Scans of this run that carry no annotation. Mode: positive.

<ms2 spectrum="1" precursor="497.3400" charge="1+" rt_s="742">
<msms>
<peak mz="184.111" intensity="100"/>
<peak mz="185.073" intensity="8"/>
<peak mz="258.247" intensity="2"/>
<peak mz="419.374" intensity="1"/>
<peak mz="479.414" intensity="93"/>
</msms>
</ms2>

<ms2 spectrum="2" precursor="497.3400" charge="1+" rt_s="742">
<msms>
<peak mz="184.128" intensity="83"/>
<peak mz="185.102" intensity="9"/>
<peak mz="258.252" intensity="1"/>
<peak mz="479.418" intensity="100"/>
<peak mz="480.054" intensity="4"/>
</msms>
</ms2>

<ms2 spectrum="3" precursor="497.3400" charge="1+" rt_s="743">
<msms>
<peak mz="184.095" intensity="32"/>
<peak mz="185.070" intensity="3"/>
<peak mz="478.510" intensity="100"/>
<peak mz="479.399" intensity="45"/>
</msms>
</ms2>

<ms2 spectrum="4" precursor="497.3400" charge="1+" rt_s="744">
<msms>
<peak mz="184.076" intensity="32"/>
<peak mz="185.106" intensity="3"/>
<peak mz="478.503" intensity="100"/>
<peak mz="479.385" intensity="42"/>
<peak mz="479.989" intensity="2"/>
</msms>
</ms2>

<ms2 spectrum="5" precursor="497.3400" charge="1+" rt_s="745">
<msms>
<peak mz="184.130" intensity="29"/>
<peak mz="185.104" intensity="2"/>
<peak mz="478.674" intensity="100"/>
<peak mz="479.530" intensity="28"/>
</msms>
</ms2>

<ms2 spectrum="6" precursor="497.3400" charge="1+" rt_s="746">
<msms>
<peak mz="184.076" intensity="100"/>
<peak mz="185.055" intensity="8"/>
<peak mz="258.190" intensity="2"/>
<peak mz="419.331" intensity="1"/>
<peak mz="479.333" intensity="94"/>
<peak mz="480.071" intensity="5"/>
</msms>
</ms2>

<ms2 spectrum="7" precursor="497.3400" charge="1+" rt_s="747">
<msms>
<peak mz="184.105" intensity="100"/>
<peak mz="185.073" intensity="8"/>
<peak mz="258.200" intensity="2"/>
<peak mz="419.361" intensity="1"/>
<peak mz="479.386" intensity="88"/>
<peak mz="480.092" intensity="4"/>
</msms>
</ms2>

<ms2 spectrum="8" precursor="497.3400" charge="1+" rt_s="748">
<msms>
<peak mz="184.071" intensity="24"/>
<peak mz="185.034" intensity="2"/>
<peak mz="478.560" intensity="100"/>
<peak mz="479.348" intensity="28"/>
<peak mz="479.979" intensity="1"/>
</msms>
</ms2>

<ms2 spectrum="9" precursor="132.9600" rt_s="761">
<msms>
<peak mz="86.981" intensity="11"/>
<peak mz="88.974" intensity="100"/>
<peak mz="90.012" intensity="2"/>
<peak mz="101.044" intensity="45"/>
<peak mz="105.011" intensity="4"/>
<peak mz="118.976" intensity="2"/>
</msms>
</ms2>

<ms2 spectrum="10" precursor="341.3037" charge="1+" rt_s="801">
<msms>
<peak mz="139.172" intensity="11"/>
<peak mz="167.207" intensity="11"/>
<peak mz="177.181" intensity="7"/>
<peak mz="187.197" intensity="19"/>
<peak mz="201.207" intensity="24"/>
<peak mz="207.222" intensity="6"/>
<peak mz="227.244" intensity="8"/>
<peak mz="229.279" intensity="20"/>
<peak mz="243.263" intensity="10"/>
<peak mz="291.353" intensity="16"/>
<peak mz="297.288" intensity="9"/>
<peak mz="298.302" intensity="7"/>
<peak mz="309.362" intensity="100"/>
<peak mz="336.353" intensity="11"/>
</msms>
</ms2>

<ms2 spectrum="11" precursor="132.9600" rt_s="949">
<msms>
<peak mz="86.970" intensity="10"/>
<peak mz="88.097" intensity="3"/>
<peak mz="88.969" intensity="100"/>
<peak mz="90.065" intensity="2"/>
<peak mz="101.011" intensity="18"/>
<peak mz="105.019" intensity="4"/>
<peak mz="119.073" intensity="1"/>
</msms>
</ms2>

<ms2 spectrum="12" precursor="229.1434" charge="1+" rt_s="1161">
<msms>
<peak mz="111.112" intensity="7"/>
<peak mz="129.100" intensity="34"/>
<peak mz="141.137" intensity="4"/>
<peak mz="147.065" intensity="39"/>
<peak mz="183.104" intensity="1"/>
<peak mz="185.011" intensity="1"/>
<peak mz="187.216" intensity="2"/>
<peak mz="193.155" intensity="12"/>
<peak mz="197.051" intensity="4"/>
<peak mz="199.067" intensity="1"/>
<peak mz="201.180" intensity="1"/>
<peak mz="211.172" intensity="100"/>
</msms>
</ms2>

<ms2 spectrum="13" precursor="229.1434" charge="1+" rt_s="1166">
<msms>
<peak mz="83.115" intensity="4"/>
<peak mz="101.135" intensity="2"/>
<peak mz="111.137" intensity="7"/>
<peak mz="117.126" intensity="1"/>
<peak mz="129.104" intensity="32"/>
<peak mz="141.178" intensity="5"/>
<peak mz="147.078" intensity="42"/>
<peak mz="183.100" intensity="2"/>
<peak mz="185.083" intensity="2"/>
<peak mz="187.166" intensity="1"/>
<peak mz="193.099" intensity="11"/>
<peak mz="197.026" intensity="5"/>
<peak mz="201.157" intensity="2"/>
<peak mz="211.160" intensity="100"/>
</msms>
</ms2>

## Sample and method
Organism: Homo sapiens
Instrument: LTQ Orbitrap Velos (Thermo Scientific)
This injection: material: maternal plasma
Data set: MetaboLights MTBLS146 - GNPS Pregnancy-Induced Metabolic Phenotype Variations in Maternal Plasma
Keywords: Homo sapiens
Accession: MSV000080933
